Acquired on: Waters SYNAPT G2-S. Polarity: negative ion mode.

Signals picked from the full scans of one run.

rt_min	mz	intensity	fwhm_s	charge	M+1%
5.59	283.119	3.7e2	10	-	-
5.59	260.098	3.5e2	5	-	-
5.61	199.007	3.7e3	28	-	-
5.61	447.132	2.3e3	5	1	24
5.61	217.018	2.0e3	31	-	-
5.61	362.165	9.8e2	40	-	-
5.61	371.208	9.7e2	5	-	-
5.61	453.176	6.7e2	4	-	-
5.61	483.157	4.9e2	7	-	-
5.61	191.019	4.4e2	33	-	-
5.61	241.145	3.8e2	5	-	-
5.63	397.149	5.4e3	4	-	-
5.63	495.117	3.7e3	4	-	-
5.63	196.098	2.0e3	4	-	-
5.63	473.136	1.7e3	4	-	-
5.63	287.108	1.4e3	17	-	-
5.63	345.157	1.2e3	5	-	-
5.63	477.142	7.0e2	4	-	-
5.63	357.154	6.0e2	5	-	-
5.63	413.122	5.8e2	4	-	-
5.63	517.099	5.0e2	4	-	-
5.63	331.178	4.9e2	3	-	-
5.63	372.146	3.6e2	14	-	-
5.63	555.114	3.3e2	17	-	-
5.64	267.067	4.0e3	4	1	15
5.64	175.025	2.4e3	5	-	-
5.64	252.044	2.3e3	7	-	-
5.64	511.088	2.2e3	5	-	-
5.64	777.116	1.5e3	4	1	49
5.64	563.050	1.4e3	4	-	-
5.64	113.024	1.3e3	4	-	-
5.64	336.008	1.1e3	21	-	-
5.64	541.068	1.1e3	5	-	-
5.64	413.182	7.0e2	4	-	-
5.64	251.035	6.2e2	8	-	-
5.64	462.967	3.7e2	16	-	-
5.64	282.145	3.5e2	16	-	-
5.66	254.140	2.7e3	3	-	-
5.66	245.139	2.2e3	6	1	16
5.66	431.230	2.2e3	6	1	20
